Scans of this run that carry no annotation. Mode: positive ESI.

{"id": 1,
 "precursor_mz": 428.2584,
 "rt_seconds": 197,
 "mzs": [89.059, 102.067, 114.089, 117.076, 124.081, 133.085, 137.059, 146.095, 155.100, 173.078, 177.111, 183.106, 199.126, 212.258, 268.105, 294.113, 302.209, 353.908, 371.187, 384.268, 409.272, 411.157],
 "intensities": [67, 26, 37, 28, 24, 100, 29, 34, 34, 24, 31, 52, 40, 27, 26, 26, 26, 27, 27, 25, 28, 27]}

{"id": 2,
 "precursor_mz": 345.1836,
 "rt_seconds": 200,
 "mzs": [95.053, 137.059, 144.053, 155.072, 157.086, 163.073, 171.114, 177.092, 181.050, 195.148, 201.101, 221.112, 233.078, 273.168, 274.119, 283.704, 289.141, 295.125, 325.133, 327.161, 333.169, 345.188],
 "intensities": [5, 12, 5, 5, 5, 8, 5, 8, 10, 5, 5, 5, 9, 29, 5, 5, 6, 6, 5, 7, 5, 100]}

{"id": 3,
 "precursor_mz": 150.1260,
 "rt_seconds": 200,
 "mzs": [86.036, 91.054, 105.033, 106.042, 109.067, 109.096, 127.006, 132.006, 134.100, 135.109, 140.035, 150.127],
 "intensities": [1, 3, 6, 3, 2, 3, 4, 3, 3, 7, 4, 100]}

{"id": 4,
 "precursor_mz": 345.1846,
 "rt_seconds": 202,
 "mzs": [89.068, 91.051, 114.091, 123.078, 150.108, 163.069, 181.051, 189.038, 227.188, 253.135, 258.096, 271.149, 273.165, 274.173, 293.214, 309.123, 311.221, 324.095, 326.240, 333.106, 343.178, 345.188],
 "intensities": [7, 7, 9, 10, 6, 7, 7, 6, 8, 7, 8, 6, 24, 12, 9, 6, 9, 7, 7, 7, 21, 100]}

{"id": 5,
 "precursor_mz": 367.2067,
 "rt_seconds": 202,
 "mzs": [86.097, 103.070, 114.092, 155.069, 167.047, 215.084, 223.141, 238.865, 251.124, 252.087, 282.195, 284.131, 293.132, 303.154, 309.168, 327.069, 333.218, 347.146, 349.198, 365.154, 365.194, 367.208],
 "intensities": [11, 11, 12, 19, 12, 11, 11, 11, 32, 10, 11, 12, 12, 17, 24, 12, 13, 11, 14, 18, 47, 100]}

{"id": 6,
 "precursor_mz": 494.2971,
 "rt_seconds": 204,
 "mzs": [124.081, 133.087, 151.037, 155.099, 177.108, 185.080, 199.127, 221.132, 239.120, 241.091, 247.058, 265.129, 267.118, 267.150, 283.105, 283.155, 291.134, 295.077, 313.085, 479.234, 492.254, 492.275],
 "intensities": [56, 100, 55, 34, 87, 44, 33, 34, 33, 32, 31, 29, 31, 92, 30, 30, 31, 31, 37, 32, 45, 30]}

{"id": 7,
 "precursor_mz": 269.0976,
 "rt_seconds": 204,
 "mzs": [97.063, 141.080, 142.041, 155.082, 190.121, 194.132, 198.224, 207.057, 207.146, 211.072, 214.116, 224.057, 240.081, 245.050, 247.133, 253.132, 258.141, 259.085, 260.113, 265.072, 267.153, 269.100],
 "intensities": [24, 27, 26, 25, 23, 23, 46, 28, 30, 23, 23, 26, 24, 28, 23, 26, 33, 23, 28, 24, 49, 100]}

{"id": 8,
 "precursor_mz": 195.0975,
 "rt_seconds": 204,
 "mzs": [95.047, 99.988, 123.120, 133.100, 135.102, 138.059, 142.041, 149.088, 151.068, 153.046, 161.130, 167.074, 171.001, 171.076, 173.066, 174.133, 175.066, 177.055, 177.092, 177.124, 185.085, 195.097],
 "intensities": [6, 7, 7, 5, 7, 4, 6, 5, 7, 7, 6, 6, 6, 5, 7, 4, 8, 7, 6, 6, 8, 100]}

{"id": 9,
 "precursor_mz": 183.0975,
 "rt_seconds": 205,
 "mzs": [97.966, 99.966, 119.042, 120.067, 124.045, 124.069, 125.095, 127.970, 137.055, 141.959, 142.046, 143.958, 146.064, 151.049, 153.049, 156.136, 158.053, 160.058, 165.093, 165.134, 166.081, 183.098],
 "intensities": [13, 11, 23, 12, 13, 12, 13, 12, 12, 12, 12, 15, 14, 12, 11, 35, 14, 13, 20, 14, 11, 100]}

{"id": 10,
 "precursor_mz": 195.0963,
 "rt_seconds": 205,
 "mzs": [91.060, 117.068, 128.983, 131.100, 137.092, 138.066, 138.082, 151.102, 152.139, 153.949, 155.025, 160.063, 164.046, 166.027, 167.083, 174.070, 175.061, 177.132, 177.787, 185.062, 188.989, 195.097],
 "intensities": [16, 15, 16, 14, 12, 10, 16, 13, 14, 14, 15, 14, 10, 15, 14, 14, 18, 17, 13, 18, 11, 100]}

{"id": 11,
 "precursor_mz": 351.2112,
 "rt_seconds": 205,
 "mzs": [80.050, 114.093, 117.094, 137.052, 186.068, 191.102, 205.180, 207.074, 209.116, 209.165, 235.091, 267.093, 271.134, 280.196, 293.129, 298.155, 333.198, 337.206, 348.722, 349.160, 349.191, 351.214],
 "intensities": [7, 13, 9, 8, 7, 7, 7, 8, 7, 7, 28, 7, 7, 7, 7, 7, 16, 8, 8, 14, 20, 100]}

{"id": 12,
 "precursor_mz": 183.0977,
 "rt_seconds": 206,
 "mzs": [88.022, 106.046, 116.997, 121.039, 123.083, 141.965, 143.955, 146.061, 150.057, 156.164, 160.055, 160.973, 160.999, 161.057, 163.071, 164.048, 164.112, 165.087, 169.070, 173.071, 181.055, 183.097],
 "intensities": [25, 22, 22, 22, 21, 24, 32, 24, 23, 26, 25, 26, 22, 25, 21, 22, 21, 22, 21, 27, 21, 100]}

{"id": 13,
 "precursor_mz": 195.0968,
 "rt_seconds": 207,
 "mzs": [107.050, 110.074, 135.116, 137.104, 138.069, 139.066, 152.200, 153.076, 154.970, 159.119, 164.053, 174.070, 175.066, 179.073, 181.084, 182.179, 184.058, 185.029, 186.062, 187.068, 190.063, 195.098],
 "intensities": [13, 13, 14, 14, 15, 11, 14, 15, 9, 13, 15, 12, 19, 10, 19, 13, 16, 20, 15, 10, 16, 100]}

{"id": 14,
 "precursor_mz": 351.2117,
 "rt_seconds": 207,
 "mzs": [123.038, 151.040, 161.100, 162.043, 191.071, 204.004, 231.094, 232.097, 235.091, 235.136, 241.174, 243.097, 247.085, 271.168, 277.098, 277.139, 297.217, 312.136, 332.101, 335.174, 349.155, 351.213],
 "intensities": [10, 8, 9, 8, 8, 8, 8, 8, 33, 8, 8, 8, 11, 8, 8, 9, 9, 10, 9, 9, 10, 100]}

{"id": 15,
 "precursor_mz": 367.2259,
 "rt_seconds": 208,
 "mzs": [114.093, 117.054, 133.092, 141.098, 167.070, 168.075, 175.096, 193.147, 218.080, 233.062, 233.136, 243.131, 285.146, 331.188, 332.156, 332.235, 338.651, 349.173, 350.182, 362.235, 365.135, 365.192],
 "intensities": [34, 100, 13, 12, 17, 12, 24, 15, 13, 13, 13, 13, 14, 21, 14, 14, 13, 22, 17, 12, 24, 17]}

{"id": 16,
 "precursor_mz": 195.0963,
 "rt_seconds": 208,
 "mzs": [89.060, 91.058, 97.992, 99.047, 109.067, 127.073, 130.998, 135.081, 138.065, 139.987, 146.875, 148.077, 151.099, 152.006, 160.076, 163.048, 172.077, 172.969, 173.068, 177.122, 185.024, 195.097],
 "intensities": [11, 30, 22, 24, 27, 34, 18, 13, 17, 23, 17, 27, 24, 15, 23, 23, 25, 26, 89, 17, 17, 100]}

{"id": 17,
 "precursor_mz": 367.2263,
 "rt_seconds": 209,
 "mzs": [91.066, 94.068, 117.055, 118.058, 123.034, 125.058, 166.035, 175.097, 212.125, 223.090, 233.140, 251.128, 265.141, 300.216, 330.086, 330.164, 331.068, 331.169, 345.083, 347.208, 365.190, 365.675],
 "intensities": [12, 13, 100, 11, 14, 11, 13, 51, 12, 11, 29, 18, 12, 11, 12, 12, 12, 11, 12, 20, 63, 13]}

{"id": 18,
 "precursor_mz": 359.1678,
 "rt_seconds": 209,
 "mzs": [95.022, 95.086, 111.043, 111.080, 144.081, 153.088, 166.127, 174.064, 175.093, 180.143, 182.119, 191.063, 196.075, 196.097, 231.094, 254.217, 313.685, 315.160, 318.139, 342.169, 356.726, 357.162],
 "intensities": [43, 41, 100, 69, 42, 62, 49, 42, 41, 47, 47, 40, 43, 43, 46, 50, 45, 42, 44, 60, 58, 40]}

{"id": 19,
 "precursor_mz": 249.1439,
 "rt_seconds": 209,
 "mzs": [99.041, 137.139, 139.009, 145.101, 148.123, 159.012, 166.135, 189.948, 203.045, 209.083, 211.060, 219.059, 221.097, 222.148, 229.087, 230.070, 230.149, 230.172, 234.130, 239.083, 240.171, 249.145],
 "intensities": [8, 7, 6, 6, 6, 8, 6, 7, 7, 15, 8, 6, 6, 7, 8, 8, 6, 6, 7, 7, 7, 100]}

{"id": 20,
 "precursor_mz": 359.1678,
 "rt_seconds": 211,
 "mzs": [87.039, 121.077, 129.046, 131.071, 135.044, 139.075, 152.124, 157.084, 163.033, 186.089, 212.175, 214.123, 221.126, 238.221, 256.225, 289.171, 307.090, 317.089, 317.160, 318.088, 331.132, 342.161],
 "intensities": [83, 89, 89, 81, 91, 79, 87, 85, 81, 83, 79, 100, 79, 97, 83, 89, 92, 83, 80, 92, 85, 100]}

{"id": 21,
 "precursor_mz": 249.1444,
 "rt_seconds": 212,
 "mzs": [81.066, 90.037, 101.058, 117.035, 117.089, 125.053, 126.103, 137.094, 158.085, 159.120, 169.065, 178.073, 180.095, 183.053, 187.106, 203.059, 208.940, 219.057, 225.080, 227.073, 239.117, 249.145],
 "intensities": [8, 10, 12, 11, 10, 9, 13, 10, 8, 9, 9, 12, 12, 10, 9, 10, 9, 10, 9, 9, 9, 100]}

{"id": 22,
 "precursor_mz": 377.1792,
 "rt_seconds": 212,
 "mzs": [98.061, 115.093, 157.085, 161.062, 181.048, 189.071, 199.120, 203.095, 213.116, 214.118, 227.128, 291.098, 291.158, 322.199, 329.091, 339.255, 343.303, 348.185, 357.115, 359.172, 374.935, 375.187],
 "intensities": [44, 40, 44, 42, 64, 55, 41, 61, 45, 44, 63, 60, 47, 40, 42, 41, 41, 42, 42, 100, 43, 76]}

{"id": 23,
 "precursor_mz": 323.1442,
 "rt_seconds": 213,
 "mzs": [87.048, 99.043, 99.079, 107.085, 115.078, 147.083, 161.087, 167.065, 174.101, 181.048, 191.107, 212.084, 225.250, 230.148, 257.067, 262.220, 288.126, 290.096, 290.228, 307.128, 321.213, 323.144],
 "intensities": [6, 5, 6, 5, 5, 6, 6, 5, 6, 8, 6, 6, 6, 6, 6, 6, 6, 9, 7, 5, 7, 100]}

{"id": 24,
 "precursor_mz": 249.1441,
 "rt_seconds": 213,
 "mzs": [105.031, 124.093, 131.000, 145.101, 147.068, 152.984, 160.991, 177.086, 187.043, 206.081, 209.081, 216.081, 216.103, 220.050, 225.056, 225.104, 226.075, 227.097, 229.072, 229.102, 237.081, 249.145],
 "intensities": [6, 7, 6, 6, 6, 6, 6, 7, 6, 6, 7, 6, 7, 8, 6, 6, 8, 5, 6, 6, 7, 100]}

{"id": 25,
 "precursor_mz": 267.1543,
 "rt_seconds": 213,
 "mzs": [97.096, 99.045, 139.038, 146.100, 147.112, 159.055, 173.099, 177.161, 185.129, 187.078, 209.078, 213.088, 223.048, 227.166, 233.144, 237.154, 247.154, 249.162, 250.154, 251.134, 259.078, 267.156],
 "intensities": [22, 21, 19, 19, 23, 22, 22, 22, 19, 22, 24, 21, 23, 22, 21, 26, 24, 26, 20, 22, 20, 100]}

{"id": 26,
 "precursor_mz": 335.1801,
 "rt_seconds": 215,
 "mzs": [150.116, 159.083, 164.074, 165.093, 167.075, 173.094, 182.036, 184.083, 186.891, 207.103, 228.160, 258.198, 259.081, 261.145, 262.117, 279.161, 290.189, 292.177, 306.076, 319.196, 325.153, 335.182],
 "intensities": [16, 18, 21, 18, 19, 17, 16, 18, 23, 21, 17, 16, 18, 16, 17, 20, 20, 18, 22, 28, 20, 100]}

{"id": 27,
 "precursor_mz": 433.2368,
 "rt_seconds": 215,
 "mzs": [89.054, 102.068, 114.089, 124.082, 133.087, 155.103, 166.092, 168.101, 177.110, 190.008, 199.124, 225.111, 228.154, 274.129, 372.244, 411.651, 415.202, 416.775, 417.208, 428.745, 431.223, 433.231],
 "intensities": [46, 50, 40, 29, 100, 37, 28, 27, 33, 30, 46, 39, 33, 26, 27, 27, 33, 26, 31, 27, 57, 82]}

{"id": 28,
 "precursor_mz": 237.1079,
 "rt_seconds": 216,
 "mzs": [127.114, 154.909, 161.100, 173.129, 175.061, 177.090, 179.071, 181.085, 192.132, 193.079, 195.051, 195.099, 195.135, 201.011, 203.076, 207.066, 208.090, 213.106, 220.145, 221.153, 225.086, 237.111],
 "intensities": [5, 5, 5, 6, 5, 5, 6, 5, 5, 7, 7, 25, 6, 7, 5, 5, 6, 5, 7, 6, 5, 100]}

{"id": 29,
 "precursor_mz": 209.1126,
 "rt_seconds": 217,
 "mzs": [109.101, 111.085, 114.094, 125.982, 133.103, 135.079, 135.123, 137.096, 147.061, 149.056, 160.063, 165.123, 170.063, 176.145, 178.047, 181.127, 191.146, 192.143, 193.157, 194.049, 206.045, 209.114],
 "intensities": [7, 9, 7, 7, 17, 7, 9, 8, 8, 7, 8, 10, 7, 7, 7, 7, 12, 11, 10, 7, 8, 100]}

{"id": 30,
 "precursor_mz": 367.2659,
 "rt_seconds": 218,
 "mzs": [117.091, 125.093, 165.065, 175.133, 206.087, 225.107, 227.091, 233.064, 233.120, 233.173, 240.122, 245.085, 250.110, 251.990, 252.069, 266.161, 279.108, 287.128, 340.654, 365.193, 365.239, 367.269],
 "intensities": [44, 27, 29, 76, 28, 38, 46, 28, 28, 28, 35, 27, 28, 28, 34, 27, 28, 27, 29, 96, 31, 100]}

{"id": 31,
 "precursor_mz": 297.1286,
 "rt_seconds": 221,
 "mzs": [84.961, 116.986, 119.088, 121.064, 123.079, 133.051, 133.109, 149.140, 176.071, 189.006, 203.039, 205.037, 211.077, 224.084, 237.145, 247.085, 250.107, 257.137, 257.250, 281.151, 295.151, 297.130],
 "intensities": [10, 10, 13, 13, 11, 11, 10, 11, 10, 10, 11, 10, 11, 11, 24, 11, 17, 13, 10, 20, 33, 100]}

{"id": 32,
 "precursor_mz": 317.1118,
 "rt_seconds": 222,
 "mzs": [91.051, 97.062, 139.024, 181.092, 184.075, 192.077, 206.070, 223.173, 229.060, 229.108, 238.056, 240.103, 243.100, 245.106, 245.143, 255.124, 257.121, 262.233, 287.077, 298.195, 300.151, 301.172],
 "intensities": [49, 45, 68, 49, 92, 52, 56, 46, 53, 52, 50, 100, 53, 47, 47, 50, 48, 46, 46, 61, 50, 64]}

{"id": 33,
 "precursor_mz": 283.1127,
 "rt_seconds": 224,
 "mzs": [103.050, 107.047, 113.021, 114.087, 125.094, 127.107, 138.063, 151.107, 181.087, 187.106, 193.085, 207.137, 211.091, 218.153, 223.057, 232.088, 237.119, 247.173, 250.139, 264.122, 267.214, 283.114],
 "intensities": [8, 22, 8, 8, 9, 9, 8, 7, 7, 9, 8, 8, 19, 9, 8, 9, 9, 9, 8, 8, 8, 100]}

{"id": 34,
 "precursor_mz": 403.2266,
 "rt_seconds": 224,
 "mzs": [89.058, 105.068, 107.045, 118.051, 124.082, 151.039, 165.090, 166.091, 177.065, 227.133, 242.142, 247.129, 250.123, 291.124, 317.043, 329.193, 331.206, 345.191, 385.203, 401.088, 401.214, 403.227],
 "intensities": [31, 17, 15, 25, 15, 17, 16, 16, 19, 15, 16, 15, 14, 16, 15, 14, 60, 17, 17, 18, 31, 100]}

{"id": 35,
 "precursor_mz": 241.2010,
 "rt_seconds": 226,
 "mzs": [76.036, 109.099, 123.119, 140.140, 146.052, 151.107, 165.119, 166.115, 170.158, 171.103, 183.169, 185.016, 189.111, 198.070, 209.156, 210.104, 219.086, 220.115, 223.111, 225.154, 229.066, 241.203],
 "intensities": [4, 5, 11, 5, 6, 4, 4, 5, 4, 7, 5, 5, 6, 5, 5, 5, 10, 6, 5, 4, 4, 100]}

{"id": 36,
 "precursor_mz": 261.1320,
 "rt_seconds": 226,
 "mzs": [84.085, 97.064, 107.047, 121.099, 125.092, 129.057, 137.090, 149.074, 163.145, 171.101, 177.071, 179.103, 185.059, 189.112, 190.107, 204.047, 207.163, 208.135, 227.085, 243.116, 243.197, 249.107],
 "intensities": [34, 47, 41, 34, 61, 34, 35, 34, 36, 99, 44, 37, 35, 100, 40, 40, 43, 42, 41, 61, 38, 52]}

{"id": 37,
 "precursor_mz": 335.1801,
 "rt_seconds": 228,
 "mzs": [95.053, 128.015, 162.109, 167.065, 187.052, 207.135, 219.095, 229.072, 237.115, 241.165, 242.136, 245.087, 245.132, 249.142, 250.082, 292.130, 305.133, 317.183, 325.045, 328.708, 333.161, 335.183],
 "intensities": [8, 10, 9, 10, 8, 8, 8, 14, 8, 7, 8, 7, 8, 9, 10, 8, 8, 15, 8, 9, 8, 100]}

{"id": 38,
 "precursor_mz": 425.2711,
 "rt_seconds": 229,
 "mzs": [117.054, 117.092, 155.099, 175.095, 177.108, 193.104, 193.146, 207.017, 213.109, 233.136, 237.115, 245.187, 260.146, 265.139, 339.190, 340.158, 347.194, 382.297, 405.236, 423.185, 423.198, 423.228],
 "intensities": [100, 19, 11, 18, 12, 12, 13, 13, 13, 18, 11, 12, 13, 14, 14, 15, 11, 12, 15, 12, 20, 20]}

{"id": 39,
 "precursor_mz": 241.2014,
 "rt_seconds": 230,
 "mzs": [109.103, 111.078, 141.092, 153.095, 155.032, 158.150, 166.127, 181.157, 184.072, 184.096, 185.113, 187.084, 190.063, 192.066, 194.085, 194.151, 204.118, 211.069, 218.087, 225.071, 231.125, 241.202],
 "intensities": [6, 7, 6, 6, 6, 6, 7, 6, 7, 6, 6, 6, 6, 7, 6, 5, 6, 6, 10, 5, 8, 100]}

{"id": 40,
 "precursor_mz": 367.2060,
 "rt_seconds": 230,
 "mzs": [91.053, 95.082, 151.117, 193.116, 195.099, 196.105, 202.090, 218.139, 229.078, 233.129, 267.168, 279.953, 283.118, 318.242, 322.120, 325.056, 326.123, 327.097, 343.086, 363.046, 365.148, 365.197],
 "intensities": [14, 13, 14, 14, 100, 26, 14, 14, 14, 14, 20, 15, 16, 13, 15, 14, 14, 17, 15, 14, 22, 26]}

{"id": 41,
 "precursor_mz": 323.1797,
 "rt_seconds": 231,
 "mzs": [99.079, 125.057, 137.092, 139.107, 147.134, 170.060, 175.040, 175.069, 194.087, 207.134, 211.132, 243.169, 244.073, 261.148, 264.122, 279.104, 283.282, 295.148, 304.160, 307.148, 321.162, 323.179],
 "intensities": [19, 18, 20, 19, 20, 20, 20, 21, 22, 18, 19, 20, 23, 20, 23, 20, 20, 22, 26, 19, 56, 100]}

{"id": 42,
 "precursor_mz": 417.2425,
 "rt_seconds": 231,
 "mzs": [107.100, 146.075, 148.050, 162.071, 182.060, 191.072, 207.089, 213.077, 217.086, 227.130, 237.056, 243.162, 263.122, 294.127, 337.707, 383.208, 399.184, 400.222, 401.186, 415.220, 415.277, 417.240],
 "intensities": [10, 9, 8, 8, 12, 14, 8, 8, 10, 13, 12, 9, 19, 8, 10, 11, 8, 13, 12, 11, 13, 100]}

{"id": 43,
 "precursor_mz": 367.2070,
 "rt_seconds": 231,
 "mzs": [117.059, 119.083, 123.120, 145.053, 163.081, 165.108, 177.089, 195.099, 227.139, 233.077, 259.116, 268.125, 270.215, 271.240, 299.105, 323.192, 330.203, 344.193, 350.203, 365.147, 365.188, 365.234],
 "intensities": [44, 56, 45, 56, 48, 46, 52, 95, 54, 47, 58, 53, 52, 45, 47, 80, 51, 47, 64, 48, 100, 68]}

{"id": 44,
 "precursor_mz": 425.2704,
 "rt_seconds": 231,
 "mzs": [99.042, 111.078, 117.052, 118.058, 121.096, 135.074, 151.041, 159.116, 164.066, 167.067, 183.101, 243.159, 321.113, 327.162, 347.149, 369.246, 388.168, 396.220, 409.293, 422.958, 423.203, 423.235],
 "intensities": [67, 38, 62, 67, 44, 39, 37, 41, 38, 57, 39, 68, 51, 40, 37, 43, 44, 37, 40, 46, 100, 80]}

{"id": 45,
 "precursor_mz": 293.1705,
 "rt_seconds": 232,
 "mzs": [87.043, 99.051, 105.074, 107.087, 111.074, 139.108, 150.135, 151.127, 166.993, 190.077, 197.057, 198.089, 209.107, 225.062, 227.106, 230.100, 251.062, 259.081, 262.124, 265.083, 275.194, 293.173],
 "intensities": [40, 52, 49, 68, 41, 62, 40, 42, 40, 40, 42, 40, 39, 54, 45, 47, 44, 45, 40, 42, 71, 100]}

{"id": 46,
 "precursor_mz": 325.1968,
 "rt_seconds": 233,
 "mzs": [87.076, 137.038, 143.077, 155.106, 159.080, 163.112, 175.111, 181.119, 185.121, 189.090, 195.120, 195.140, 205.054, 217.988, 246.201, 254.166, 267.265, 303.134, 308.213, 323.140, 323.179, 325.199],
 "intensities": [38, 38, 40, 45, 41, 45, 80, 38, 40, 38, 56, 41, 51, 44, 41, 43, 43, 49, 48, 63, 63, 100]}

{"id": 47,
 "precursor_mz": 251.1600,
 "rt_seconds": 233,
 "mzs": [127.071, 127.112, 130.049, 139.073, 148.123, 169.123, 174.075, 178.057, 184.048, 189.123, 199.046, 203.073, 209.077, 209.118, 212.088, 218.103, 222.095, 233.153, 242.099, 245.134, 249.070, 251.161],
 "intensities": [7, 13, 8, 7, 7, 10, 8, 8, 7, 7, 8, 8, 8, 7, 9, 8, 7, 7, 7, 8, 8, 100]}

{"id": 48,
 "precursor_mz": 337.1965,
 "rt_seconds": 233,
 "mzs": [81.068, 120.084, 121.083, 136.073, 157.103, 166.087, 167.087, 189.088, 207.143, 211.066, 218.136, 248.097, 259.158, 277.173, 290.164, 297.075, 297.121, 315.136, 319.157, 335.183, 335.216, 337.199],
 "intensities": [10, 32, 10, 12, 12, 12, 12, 10, 10, 10, 12, 12, 11, 11, 12, 17, 12, 12, 12, 22, 13, 100]}

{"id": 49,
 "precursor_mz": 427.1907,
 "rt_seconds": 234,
 "mzs": [97.060, 123.081, 133.086, 139.071, 184.121, 187.975, 197.074, 207.100, 227.172, 231.120, 262.121, 266.138, 355.678, 357.158, 396.252, 405.196, 407.210, 409.700, 411.197, 414.208, 425.222, 427.195],
 "intensities": [8, 7, 8, 10, 7, 7, 12, 11, 9, 8, 8, 7, 7, 8, 8, 8, 8, 8, 8, 9, 23, 100]}

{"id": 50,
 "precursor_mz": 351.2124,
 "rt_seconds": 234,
 "mzs": [101.058, 132.025, 147.076, 183.075, 191.146, 233.156, 240.090, 246.163, 251.122, 257.108, 263.166, 289.181, 291.063, 293.175, 295.230, 310.090, 329.087, 334.707, 349.164, 349.197, 349.296, 351.216],
 "intensities": [15, 14, 19, 15, 14, 18, 18, 15, 21, 14, 14, 18, 14, 26, 17, 15, 15, 16, 27, 57, 18, 100]}

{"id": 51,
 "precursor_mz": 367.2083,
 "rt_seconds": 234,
 "mzs": [121.044, 124.042, 137.059, 143.089, 157.121, 175.114, 194.090, 217.871, 237.108, 276.170, 281.116, 299.124, 314.698, 324.199, 325.113, 331.163, 345.165, 347.190, 365.078, 365.131, 365.220, 367.207],
 "intensities": [24, 22, 21, 21, 21, 27, 23, 21, 22, 22, 30, 25, 21, 20, 22, 23, 20, 24, 25, 28, 79, 100]}

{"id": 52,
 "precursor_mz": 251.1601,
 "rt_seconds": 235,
 "mzs": [107.091, 113.063, 125.093, 127.112, 134.093, 145.105, 157.083, 163.076, 168.072, 169.123, 173.131, 176.092, 180.065, 186.048, 189.134, 199.107, 200.089, 210.947, 233.099, 235.133, 242.114, 251.163],
 "intensities": [4, 4, 4, 5, 4, 4, 4, 4, 4, 4, 4, 4, 4, 4, 4, 4, 4, 4, 4, 4, 4, 100]}

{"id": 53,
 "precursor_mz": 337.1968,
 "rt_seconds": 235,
 "mzs": [97.041, 119.079, 142.098, 143.087, 149.064, 154.119, 167.068, 179.062, 183.139, 221.129, 233.199, 247.020, 248.040, 248.087, 267.113, 272.164, 285.161, 295.151, 297.064, 335.181, 335.214, 337.198],
 "intensities": [7, 5, 5, 5, 6, 4, 5, 5, 5, 5, 5, 5, 5, 5, 5, 6, 5, 5, 8, 14, 8, 100]}

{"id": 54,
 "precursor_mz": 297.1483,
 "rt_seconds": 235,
 "mzs": [99.081, 119.049, 123.118, 152.048, 165.059, 172.072, 175.082, 185.062, 193.088, 199.073, 205.154, 211.074, 235.069, 237.088, 238.098, 253.125, 263.162, 264.073, 278.097, 279.134, 285.121, 297.152],
 "intensities": [29, 26, 29, 29, 31, 28, 26, 24, 36, 64, 27, 32, 33, 46, 44, 26, 31, 31, 30, 45, 25, 100]}

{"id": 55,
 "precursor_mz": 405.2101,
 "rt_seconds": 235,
 "mzs": [143.068, 144.110, 145.127, 170.086, 192.082, 199.099, 213.110, 214.115, 217.106, 227.125, 228.145, 231.123, 245.137, 343.161, 361.762, 385.200, 387.198, 388.206, 389.204, 403.167, 403.198, 403.225],
 "intensities": [22, 18, 16, 15, 15, 22, 41, 27, 22, 40, 16, 48, 57, 23, 15, 20, 100, 18, 25, 24, 29, 26]}

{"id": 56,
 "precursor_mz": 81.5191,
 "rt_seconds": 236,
 "mzs": [77.418, 79.016],
 "intensities": [8, 100]}

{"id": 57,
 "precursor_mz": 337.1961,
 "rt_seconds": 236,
 "mzs": [90.066, 120.078, 121.074, 125.057, 167.066, 169.119, 179.108, 204.898, 215.130, 262.188, 275.158, 291.149, 297.076, 311.704, 312.210, 318.160, 318.231, 319.187, 320.196, 335.187, 335.217, 337.198],
 "intensities": [3, 3, 4, 3, 9, 3, 3, 3, 3, 3, 3, 3, 3, 3, 3, 3, 4, 7, 3, 21, 5, 100]}

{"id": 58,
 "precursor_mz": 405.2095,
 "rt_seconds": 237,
 "mzs": [125.058, 125.096, 129.093, 133.090, 135.081, 145.104, 157.085, 189.116, 207.129, 213.115, 217.105, 227.128, 231.119, 242.171, 245.135, 249.135, 279.706, 335.067, 387.203, 388.200, 403.183, 403.215],
 "intensities": [22, 23, 14, 15, 14, 13, 45, 14, 15, 38, 21, 100, 18, 18, 13, 14, 14, 13, 35, 29, 30, 45]}

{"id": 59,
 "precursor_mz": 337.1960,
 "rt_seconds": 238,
 "mzs": [107.083, 125.093, 127.109, 161.052, 167.073, 169.044, 175.148, 199.112, 200.996, 218.150, 224.096, 267.155, 273.102, 278.160, 291.117, 291.155, 309.137, 312.080, 327.097, 335.181, 335.212, 337.198],
 "intensities": [3, 4, 3, 3, 9, 3, 3, 3, 3, 3, 3, 4, 4, 3, 3, 4, 4, 3, 4, 15, 8, 100]}

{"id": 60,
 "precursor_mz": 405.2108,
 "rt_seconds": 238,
 "mzs": [85.027, 129.087, 143.070, 178.094, 179.071, 199.106, 213.106, 214.104, 217.105, 222.116, 227.128, 228.132, 244.107, 245.139, 277.215, 311.146, 332.228, 369.188, 369.231, 387.202, 388.198, 403.206],
 "intensities": [18, 16, 17, 17, 24, 20, 31, 17, 33, 18, 64, 33, 17, 50, 18, 19, 17, 32, 18, 100, 18, 40]}

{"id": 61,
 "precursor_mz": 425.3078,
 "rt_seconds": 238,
 "mzs": [85.036, 95.073, 109.027, 117.090, 125.096, 175.128, 176.143, 214.066, 217.132, 221.076, 225.111, 246.042, 253.090, 296.143, 312.214, 373.222, 386.695, 387.251, 415.180, 423.232, 423.275, 425.311],
 "intensities": [28, 23, 24, 100, 25, 40, 25, 23, 21, 22, 34, 24, 41, 22, 21, 22, 25, 44, 22, 77, 22, 46]}

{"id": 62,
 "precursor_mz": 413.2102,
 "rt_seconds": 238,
 "mzs": [101.059, 113.099, 119.082, 121.064, 123.120, 125.093, 127.127, 151.115, 197.088, 274.165, 283.108, 285.175, 286.150, 325.738, 361.236, 371.092, 379.295, 393.256, 397.197, 411.199, 411.231, 411.264],
 "intensities": [100, 63, 59, 72, 68, 59, 58, 62, 58, 58, 71, 64, 60, 60, 61, 61, 59, 69, 59, 83, 100, 83]}

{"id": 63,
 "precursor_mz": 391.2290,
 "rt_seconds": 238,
 "mzs": [97.101, 125.092, 171.103, 213.111, 217.142, 229.138, 231.120, 245.140, 251.119, 257.067, 262.115, 271.191, 291.114, 323.125, 347.157, 355.213, 372.174, 373.222, 373.262, 374.223, 389.181, 389.227],
 "intensities": [16, 19, 34, 30, 35, 22, 34, 21, 19, 14, 23, 42, 19, 15, 15, 49, 15, 100, 16, 19, 22, 17]}

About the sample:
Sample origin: Homo sapiens
Instrument: maXis
Method: maXis Impact, ESI positive
Extract: ethanol-water (1:1)
Time: 4 months after first collection (Time2)
Material: hand skin swab
Study: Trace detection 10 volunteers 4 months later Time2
